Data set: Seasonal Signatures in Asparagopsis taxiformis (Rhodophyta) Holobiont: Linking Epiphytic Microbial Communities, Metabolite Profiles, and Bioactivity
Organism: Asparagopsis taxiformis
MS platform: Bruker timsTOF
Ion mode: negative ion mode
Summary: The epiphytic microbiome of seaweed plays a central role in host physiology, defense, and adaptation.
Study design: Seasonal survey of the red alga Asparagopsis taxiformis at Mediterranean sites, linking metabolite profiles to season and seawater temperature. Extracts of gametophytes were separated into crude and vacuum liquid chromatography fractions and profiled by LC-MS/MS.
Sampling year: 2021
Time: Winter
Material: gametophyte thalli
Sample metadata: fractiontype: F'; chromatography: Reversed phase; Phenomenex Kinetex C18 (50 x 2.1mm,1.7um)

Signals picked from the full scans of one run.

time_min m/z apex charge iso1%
0.48 256.9309 3.3e3 - -
0.51 172.8433 1.1e7 1 1
0.51 170.8452 5.6e6 1 1
0.51 216.8333 2.8e6 1 2
0.51 214.8353 1.4e6 1 2
0.51 220.8295 3.9e5 - -
0.51 262.8389 3.6e5 1 4
0.51 348.7546 3.5e5 1 6
0.51 380.7145 2.6e5 - -
0.51 260.8410 1.9e5 - -
0.51 268.8282 1.7e5 1 5
0.51 346.7569 1.2e5 1 5
0.51 262.8218 1.2e5 - -
0.51 244.8283 1.1e5 - -
0.51 264.8195 1.1e5 1 3
0.51 352.7505 1.0e5 1 5
0.51 266.8303 9.3e4 - -
0.51 128.8934 7.8e4 - -
0.51 304.8051 6.9e4 - -
0.51 242.8304 6.0e4 - -
0.51 270.8441 5.6e4 - -
0.51 246.8263 5.5e4 - -
0.51 204.9146 5.5e4 - -
0.51 206.9124 5.5e4 - -
0.51 222.9077 5.1e4 - -
0.51 224.8785 4.9e4 - -
0.51 306.8028 4.7e4 - -
0.51 181.0544 4.4e4 - -
0.51 179.0386 4.3e4 - -
0.51 222.8808 3.7e4 - -
0.51 129.0558 3.1e4 - -
0.51 302.8072 3.0e4 - -
0.51 396.7408 3.0e4 - -
0.51 218.8490 3.0e4 - -
0.51 272.8420 2.8e4 - -
0.51 268.8461 2.8e4 - -
0.51 160.8433 2.5e4 - -
0.51 490.6636 2.2e4 - -
0.51 150.9225 2.1e4 - -
0.51 148.9246 2.0e4 - -
0.51 142.9173 1.8e4 - -
0.51 488.6654 1.7e4 - -
0.51 466.7675 1.6e4 - -
0.51 394.7427 1.5e4 - -
0.51 398.7388 1.5e4 - -
0.51 188.9196 1.5e4 - -
0.51 178.9173 1.5e4 - -
0.51 176.9195 1.4e4 - -
0.51 190.9176 1.3e4 - -
0.51 121.0296 1.3e4 - -
0.51 364.7481 1.3e4 - -
0.51 296.0240 1.2e4 - -
0.51 160.9650 1.2e4 - -
0.51 162.8412 1.2e4 - -
0.51 320.7396 1.2e4 - -
0.51 226.8760 1.1e4 - -
0.51 318.7418 1.1e4 - -
0.51 158.8451 1.1e4 - -
0.51 412.7342 1.1e4 - -
0.51 314.8163 1.1e4 - -
0.51 340.7502 1.1e4 - -
0.51 394.7233 1.0e4 - -
0.51 316.8145 1.0e4 - -
0.51 224.8381 1.0e4 - -
0.51 115.0037 1.0e4 - -
0.51 194.9125 9.5e3 - -
0.51 308.8004 9.0e3 - -
0.51 468.7652 8.7e3 - -
0.51 164.9196 8.6e3 - -
0.51 202.8987 8.3e3 - -
0.51 204.8967 8.1e3 - -
0.51 416.7831 8.0e3 - -
0.51 166.9173 7.9e3 - -
0.51 330.8112 7.9e3 - -
0.51 464.7694 7.8e3 - -
0.51 162.9201 7.3e3 - -
0.51 318.8304 7.1e3 - -
0.51 422.7769 7.1e3 - -
0.51 131.0713 6.9e3 - -
0.51 112.9873 6.8e3 - -
0.51 160.9223 6.6e3 - -
0.51 184.9282 6.5e3 - -
0.51 115.0765 6.3e3 - -
0.51 182.9302 5.8e3 - -
0.51 486.6678 5.7e3 - -
0.51 198.8868 5.6e3 - -
0.51 284.8226 5.6e3 - -
0.51 190.8971 5.1e3 - -
0.51 316.7432 4.9e3 - -
0.51 103.0039 4.1e3 - -
0.51 192.8949 4.1e3 - -
0.51 308.8257 3.9e3 - -
0.51 286.8204 3.8e3 - -
0.51 282.8246 3.7e3 - -
0.51 286.8388 3.5e3 - -
0.51 300.8353 3.3e3 - -
0.54 368.7631 7.0e4 - -
0.54 366.7651 6.8e4 - -
0.54 346.7386 4.2e4 - -
0.54 420.7790 2.4e4 - -
